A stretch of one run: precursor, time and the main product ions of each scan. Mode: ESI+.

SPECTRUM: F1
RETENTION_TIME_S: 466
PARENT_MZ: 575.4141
575.415,100%
469.311,11%
415.384,11%
403.099,11%
393.328,11%
379.167,17%
371.046,13%
356.844,13%
354.891,12%
288.842,11%
265.896,15%
242.143,13%
236.060,12%
154.944,12%

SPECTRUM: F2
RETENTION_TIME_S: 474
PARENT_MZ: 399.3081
399.307,100%
397.308,7%
341.001,6%
337.234,8%
327.208,6%
298.128,6%
286.926,9%
280.876,6%
279.117,11%
200.862,6%
186.911,8%
175.060,7%
170.928,10%
96.957,8%

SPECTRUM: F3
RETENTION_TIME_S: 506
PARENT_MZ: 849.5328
538.163,13%
521.261,19%
520.323,12%
520.265,26%
519.262,100%
517.020,11%
479.246,10%
396.892,12%
392.867,13%
354.277,14%
353.265,12%
350.251,11%
274.981,11%
233.173,10%

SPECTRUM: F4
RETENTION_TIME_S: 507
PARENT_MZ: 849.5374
847.531,13%
577.497,14%
521.255,16%
520.263,53%
519.342,12%
519.260,100%
479.271,12%
467.253,12%
340.244,12%
323.071,12%
317.953,12%
226.860,12%
188.954,14%
145.088,12%

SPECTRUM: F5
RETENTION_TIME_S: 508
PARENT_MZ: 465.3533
465.353,100%
452.783,8%
393.122,7%
368.352,18%
353.263,11%
353.232,13%
269.229,7%
242.133,7%
236.105,7%
186.942,8%
184.954,7%
169.106,7%
135.005,7%
100.951,6%

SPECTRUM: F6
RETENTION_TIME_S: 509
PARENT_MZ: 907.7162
864.941,5%
844.565,5%
820.372,5%
578.212,7%
519.261,8%
468.367,6%
467.365,17%
467.184,5%
466.359,29%
465.354,100%
442.090,7%
430.088,6%
420.353,5%
240.121,6%

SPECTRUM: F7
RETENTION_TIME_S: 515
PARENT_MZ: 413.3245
413.325,100%
396.976,7%
300.253,7%
283.264,8%
224.850,7%
216.932,8%
188.000,9%
163.149,7%
121.098,8%
120.054,8%
107.083,8%
105.067,7%
88.934,8%
84.997,9%

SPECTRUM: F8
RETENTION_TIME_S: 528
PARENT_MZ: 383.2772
383.276,49%
324.329,26%
256.170,25%
242.157,35%
219.139,27%
217.163,21%
214.116,22%
186.088,43%
173.079,23%
172.077,100%
159.068,21%
130.998,21%
116.054,21%
99.082,28%

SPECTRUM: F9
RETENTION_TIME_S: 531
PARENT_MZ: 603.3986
603.405,61%
545.391,13%
544.383,13%
543.387,18%
435.226,20%
428.311,16%
418.282,13%
407.202,100%
405.225,13%
392.276,15%
269.144,23%
237.118,16%
149.019,17%
129.056,14%

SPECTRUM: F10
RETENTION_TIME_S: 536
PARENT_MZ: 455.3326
455.332,100%
453.316,6%
452.301,7%
413.261,7%
411.265,9%
369.164,7%
285.298,7%
269.115,7%
218.022,8%
189.017,6%
184.888,14%
109.067,6%
107.085,7%
96.896,7%

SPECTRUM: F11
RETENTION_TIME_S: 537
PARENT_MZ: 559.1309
559.134,20%
557.293,6%
415.286,5%
385.162,5%
304.223,6%
303.198,5%
302.212,20%
301.210,100%
264.058,6%
217.216,6%
210.224,5%
200.167,5%
171.144,7%
166.082,7%

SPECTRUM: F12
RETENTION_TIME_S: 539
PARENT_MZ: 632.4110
632.413,100%
629.525,14%
629.416,14%
576.373,15%
574.384,13%
572.391,15%
535.317,14%
464.251,12%
461.330,15%
460.270,15%
458.248,19%
295.197,15%
251.089,15%
150.086,12%

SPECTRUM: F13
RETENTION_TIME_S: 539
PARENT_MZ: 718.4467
718.446,100%
716.437,17%
715.447,17%
658.428,12%
546.385,10%
546.319,13%
438.237,11%
407.348,11%
369.298,11%
169.096,10%
153.035,11%
122.082,11%
117.095,10%
85.098,10%

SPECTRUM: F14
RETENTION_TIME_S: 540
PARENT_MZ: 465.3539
465.353,100%
425.340,13%
400.802,14%
369.260,13%
354.243,15%
353.227,35%
335.924,13%
300.784,14%
265.038,12%
210.048,15%
209.141,13%
171.043,16%
163.111,13%
162.905,14%

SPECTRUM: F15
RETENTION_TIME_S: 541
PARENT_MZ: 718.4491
718.453,100%
715.135,18%
658.412,21%
598.402,17%
546.303,21%
521.072,16%
511.748,16%
390.235,15%
356.172,15%
313.273,14%
306.179,16%
288.166,14%
233.028,14%
184.916,15%

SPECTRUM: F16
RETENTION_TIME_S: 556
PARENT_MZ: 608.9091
607.370,65%
588.302,44%
565.599,52%
515.388,45%
400.755,52%
381.296,74%
341.195,51%
327.234,60%
308.151,45%
261.165,100%
254.872,49%
117.093,45%
101.077,55%
75.073,50%

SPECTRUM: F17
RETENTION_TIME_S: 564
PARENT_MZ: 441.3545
441.353,100%
439.507,16%
422.198,12%
328.205,17%
311.311,16%
245.969,17%
213.116,13%
205.008,12%
195.156,12%
190.120,14%
167.083,13%
160.013,13%
139.123,18%
81.070,17%

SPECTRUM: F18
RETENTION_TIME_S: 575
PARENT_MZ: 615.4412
615.447,100%
613.363,14%
612.893,14%
502.139,15%
474.306,14%
406.290,13%
373.186,16%
279.187,15%
262.046,14%
192.899,14%
178.127,14%
165.090,14%
162.095,18%
133.089,18%

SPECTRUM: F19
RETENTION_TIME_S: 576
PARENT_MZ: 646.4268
646.427,100%
587.392,28%
586.406,22%
534.308,24%
474.282,25%
422.173,15%
320.144,14%
316.221,15%
284.821,19%
280.151,20%
257.149,14%
234.147,26%
225.106,13%
140.071,14%

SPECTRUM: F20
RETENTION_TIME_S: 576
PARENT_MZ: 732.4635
732.462,100%
673.440,14%
560.311,13%
537.476,15%
403.030,13%
391.213,17%
359.201,13%
324.230,14%
324.175,15%
306.166,34%
290.181,12%
244.848,14%
205.088,13%
109.099,12%

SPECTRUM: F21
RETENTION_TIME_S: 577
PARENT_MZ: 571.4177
571.413,100%
569.307,13%
458.253,9%
354.179,8%
338.019,9%
312.322,9%
259.120,9%
243.947,8%
228.084,15%
221.192,9%
140.958,11%
127.038,8%
122.099,9%
85.101,9%

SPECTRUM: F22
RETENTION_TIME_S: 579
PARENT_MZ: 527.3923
527.392,100%
524.422,8%
465.292,6%
421.516,6%
389.321,7%
385.268,7%
361.304,8%
313.141,8%
247.093,8%
184.886,8%
184.222,8%
182.894,8%
137.132,9%
134.090,6%

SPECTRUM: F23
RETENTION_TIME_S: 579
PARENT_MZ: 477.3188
477.314,100%
475.289,14%
474.263,19%
435.270,14%
366.200,14%
365.194,32%
311.293,31%
308.225,15%
293.172,14%
213.183,14%
193.087,14%
184.886,15%
153.057,25%
109.100,14%

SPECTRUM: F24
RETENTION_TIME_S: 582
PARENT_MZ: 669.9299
669.926,100%
568.421,26%
398.331,9%
290.133,9%
288.200,9%
280.156,17%
258.168,9%
255.157,8%
229.137,11%
204.131,8%
203.130,8%
200.120,13%
145.085,9%
87.044,14%

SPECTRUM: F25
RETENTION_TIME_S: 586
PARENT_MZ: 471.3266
471.331,55%
363.234,47%
362.231,100%
360.214,51%
335.102,37%
211.119,38%
210.111,50%
204.044,39%
200.133,56%
164.107,61%
154.062,38%
150.132,36%
149.024,37%
73.943,37%

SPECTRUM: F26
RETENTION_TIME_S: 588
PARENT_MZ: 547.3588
489.347,7%
475.281,7%
417.229,7%
414.270,19%
413.268,66%
337.153,7%
302.146,8%
301.144,19%
263.161,8%
246.905,6%
243.119,7%
189.016,8%
158.082,16%
157.084,100%

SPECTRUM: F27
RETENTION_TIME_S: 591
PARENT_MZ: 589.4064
544.352,9%
532.447,10%
497.295,9%
475.290,11%
463.284,11%
413.381,9%
413.262,19%
352.797,10%
302.929,9%
302.147,10%
251.008,10%
200.138,12%
199.131,100%
182.891,11%

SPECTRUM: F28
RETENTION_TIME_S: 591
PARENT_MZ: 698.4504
698.447,100%
696.950,8%
696.479,19%
417.256,8%
414.307,8%
413.264,25%
387.221,8%
261.173,12%
203.127,25%
202.907,7%
200.122,15%
145.084,12%
88.046,9%
87.044,33%

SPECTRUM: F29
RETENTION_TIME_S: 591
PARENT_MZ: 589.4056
587.546,15%
586.430,12%
561.850,12%
490.333,15%
451.685,12%
414.269,18%
413.262,26%
351.170,12%
301.136,11%
286.139,11%
201.130,16%
200.131,21%
199.130,100%
184.886,11%

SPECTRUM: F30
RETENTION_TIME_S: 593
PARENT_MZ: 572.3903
572.389,100%
512.365,35%
461.263,24%
460.268,14%
433.257,13%
413.260,13%
400.246,18%
331.223,13%
289.115,13%
248.124,12%
177.096,12%
175.033,13%
136.059,12%
97.867,12%

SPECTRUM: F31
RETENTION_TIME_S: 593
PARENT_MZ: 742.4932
742.494,59%
740.517,61%
685.478,59%
664.485,69%
663.507,73%
491.341,56%
452.314,56%
345.216,55%
287.181,54%
244.164,100%
215.141,58%
200.122,58%
175.140,56%
117.090,54%

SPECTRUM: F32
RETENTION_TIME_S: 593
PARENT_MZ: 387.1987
387.198,24%
385.282,11%
341.188,10%
317.199,10%
259.148,9%
246.983,9%
184.886,9%
167.031,14%
150.023,12%
149.023,100%
142.057,11%
121.026,10%
97.102,12%
78.003,12%

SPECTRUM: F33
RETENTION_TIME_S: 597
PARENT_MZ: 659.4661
659.457,100%
496.838,13%
490.905,17%
442.275,15%
404.289,14%
321.273,14%
271.167,17%
215.160,19%
206.138,16%
161.117,14%
157.125,25%
117.092,15%
101.095,16%
97.066,14%

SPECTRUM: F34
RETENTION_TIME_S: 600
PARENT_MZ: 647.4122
647.415,100%
645.494,37%
645.450,13%
587.387,18%
401.233,13%
394.982,12%
299.148,19%
281.139,19%
263.128,29%
235.156,12%
235.130,24%
202.141,12%
157.122,13%
109.074,12%

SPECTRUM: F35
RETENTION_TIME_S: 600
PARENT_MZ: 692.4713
692.471,100%
690.522,31%
689.511,33%
633.459,22%
632.455,45%
610.467,44%
520.316,13%
450.278,15%
386.222,20%
352.793,16%
284.144,13%
211.059,14%
190.899,25%
172.126,13%

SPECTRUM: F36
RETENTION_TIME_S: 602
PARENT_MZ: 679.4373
679.438,100%
677.416,38%
677.323,15%
676.461,16%
620.415,18%
477.319,33%
465.350,19%
423.283,17%
342.787,14%
286.815,21%
284.953,15%
175.133,14%
115.075,14%
101.097,14%

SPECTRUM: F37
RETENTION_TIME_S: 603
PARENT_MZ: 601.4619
601.464,100%
599.525,15%
575.550,13%
401.204,18%
268.118,14%
250.888,13%
250.303,13%
248.137,17%
200.943,13%
198.883,14%
177.111,13%
162.997,15%
147.115,17%
140.898,15%

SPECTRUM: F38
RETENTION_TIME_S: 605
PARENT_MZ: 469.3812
469.384,100%
467.335,13%
467.098,12%
466.364,11%
329.155,12%
285.825,13%
285.287,11%
204.914,13%
184.884,22%
176.060,13%
149.057,12%
132.104,11%
109.096,14%
104.975,16%

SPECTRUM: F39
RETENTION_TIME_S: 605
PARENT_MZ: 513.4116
513.411,100%
511.360,3%
504.716,3%
479.398,3%
469.309,5%
345.242,3%
301.073,3%
283.259,3%
228.233,3%
216.920,3%
182.902,3%
172.035,3%
101.055,3%
88.077,3%

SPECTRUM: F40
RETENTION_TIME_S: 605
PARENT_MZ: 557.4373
557.437,100%
540.231,6%
515.315,6%
432.479,6%
407.344,6%
372.188,8%
358.265,6%
252.825,6%
235.172,6%
231.103,6%
190.123,5%
190.044,5%
184.892,6%
107.966,6%

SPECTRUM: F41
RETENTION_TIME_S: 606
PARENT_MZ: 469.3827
469.384,100%
467.322,7%
466.343,11%
412.443,6%
302.123,6%
294.879,6%
287.164,7%
285.808,8%
284.809,7%
235.123,7%
227.199,6%
178.047,7%
161.127,7%
95.087,8%

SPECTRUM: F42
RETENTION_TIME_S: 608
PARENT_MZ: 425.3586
425.359,100%
423.337,4%
402.938,2%
381.390,2%
350.045,2%
349.087,3%
312.068,3%
290.804,2%
205.814,4%
194.030,3%
159.114,2%
137.130,2%
119.087,2%
50.050,3%

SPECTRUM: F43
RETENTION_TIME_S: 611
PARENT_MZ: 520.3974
520.398,39%
518.349,22%
517.327,13%
408.271,30%
296.146,20%
278.138,43%
251.148,15%
250.183,12%
250.143,100%
232.129,13%
191.107,26%
190.122,27%
133.860,12%
80.950,16%

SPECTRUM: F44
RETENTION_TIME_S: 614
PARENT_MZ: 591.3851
591.385,100%
533.383,25%
531.362,25%
480.270,11%
479.260,36%
421.253,15%
419.236,12%
391.271,11%
336.219,11%
303.154,13%
214.084,14%
213.078,35%
211.060,18%
195.068,12%

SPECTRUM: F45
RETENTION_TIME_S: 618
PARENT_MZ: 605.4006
605.404,100%
603.434,48%
602.440,49%
551.334,13%
547.390,19%
546.383,13%
545.393,22%
493.275,25%
490.308,23%
369.306,12%
322.163,15%
227.093,23%
225.072,55%
207.063,16%

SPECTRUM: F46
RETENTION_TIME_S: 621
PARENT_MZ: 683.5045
683.495,89%
645.366,36%
627.441,33%
626.446,30%
551.324,31%
519.366,89%
365.216,30%
309.151,42%
308.147,100%
290.139,52%
288.102,42%
251.086,34%
244.131,34%
204.135,33%

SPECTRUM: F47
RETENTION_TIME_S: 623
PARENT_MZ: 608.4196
608.414,52%
606.404,80%
605.400,100%
547.402,20%
514.306,18%
495.295,39%
279.193,18%
245.150,20%
245.103,15%
227.091,16%
225.080,19%
195.061,21%
179.067,23%
95.044,21%

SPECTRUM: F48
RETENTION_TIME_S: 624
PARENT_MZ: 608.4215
608.419,100%
606.546,31%
606.408,62%
605.407,68%
565.583,37%
548.389,31%
547.391,42%
496.298,41%
495.293,79%
493.282,38%
405.785,36%
282.287,30%
225.073,34%
221.045,39%

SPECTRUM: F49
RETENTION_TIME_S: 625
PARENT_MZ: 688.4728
688.476,100%
686.449,63%
685.425,12%
632.441,16%
629.464,14%
628.471,21%
628.440,19%
619.440,10%
498.358,11%
370.831,12%
308.149,15%
242.844,11%
226.965,10%
162.049,10%

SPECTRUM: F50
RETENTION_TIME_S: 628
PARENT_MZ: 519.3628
519.361,100%
517.372,40%
517.338,22%
470.981,12%
408.236,24%
407.240,29%
299.144,13%
284.812,11%
195.080,16%
184.887,12%
166.169,18%
158.966,13%
153.059,16%
129.071,11%

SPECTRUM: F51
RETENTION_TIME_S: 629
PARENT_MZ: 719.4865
719.489,80%
680.660,74%
578.524,62%
463.758,68%
456.840,76%
392.019,69%
335.257,69%
287.178,92%
264.193,100%
244.173,65%
186.886,62%
177.115,69%
157.082,63%
110.070,81%

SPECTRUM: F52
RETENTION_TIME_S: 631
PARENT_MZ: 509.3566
509.358,100%
491.208,14%
443.328,18%
397.233,39%
342.852,13%
336.806,13%
265.277,13%
256.257,14%
254.246,12%
201.166,13%
184.887,13%
149.057,16%
133.084,13%
95.087,13%

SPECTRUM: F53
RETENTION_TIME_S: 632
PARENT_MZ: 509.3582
509.364,100%
398.914,13%
397.234,35%
381.802,14%
318.779,13%
294.163,17%
286.807,13%
282.290,17%
255.258,16%
240.228,13%
224.876,13%
184.886,14%
175.037,14%
109.102,13%

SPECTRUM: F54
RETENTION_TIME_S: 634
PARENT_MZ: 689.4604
689.455,100%
686.489,28%
686.436,18%
508.681,16%
487.054,17%
451.283,19%
429.187,21%
370.732,17%
313.014,17%
260.173,17%
227.196,18%
184.887,19%
152.073,21%
99.080,16%

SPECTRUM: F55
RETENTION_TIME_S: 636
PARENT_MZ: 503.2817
503.282,100%
501.426,29%
501.324,18%
500.256,11%
457.277,37%
375.278,13%
279.143,11%
252.878,16%
218.922,11%
186.881,13%
184.888,12%
176.071,17%
162.047,14%
80.946,15%

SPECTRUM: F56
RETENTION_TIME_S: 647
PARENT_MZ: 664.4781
664.480,69%
662.497,100%
552.352,38%
551.368,25%
550.369,31%
508.352,22%
506.353,19%
476.279,15%
440.233,15%
436.264,22%
380.220,14%
282.294,14%
226.951,34%
190.922,14%

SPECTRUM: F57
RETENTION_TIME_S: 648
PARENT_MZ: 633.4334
633.432,100%
631.400,64%
522.302,17%
521.306,49%
485.279,15%
370.124,14%
365.146,13%
307.196,15%
278.211,14%
258.991,16%
226.949,24%
221.186,16%
199.029,14%
149.065,16%

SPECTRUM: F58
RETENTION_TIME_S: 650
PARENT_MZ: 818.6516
818.653,54%
816.558,100%
815.552,30%
815.041,27%
745.948,16%
706.536,19%
412.245,15%
379.170,14%
352.812,17%
320.141,16%
302.793,14%
293.171,22%
283.260,14%
185.118,17%

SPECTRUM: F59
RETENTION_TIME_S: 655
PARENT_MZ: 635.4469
635.447,100%
633.521,5%
633.431,40%
596.433,4%
579.384,5%
524.324,5%
523.321,18%
521.307,12%
521.225,4%
447.229,6%
411.219,5%
409.190,8%
226.951,9%
169.051,5%

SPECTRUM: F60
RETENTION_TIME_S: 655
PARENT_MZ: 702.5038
702.503,100%
699.453,40%
698.933,36%
645.365,34%
430.918,61%
423.263,41%
362.925,45%
319.215,46%
310.307,36%
273.209,37%
257.164,44%
226.954,44%
220.273,33%
186.120,36%

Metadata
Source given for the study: Homo sapiens
MS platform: maXis
Preparation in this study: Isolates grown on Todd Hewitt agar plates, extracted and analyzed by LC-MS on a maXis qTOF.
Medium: Todd Hewitt agar
Material: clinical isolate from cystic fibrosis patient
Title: CF Strains Todd Hewitt Agar
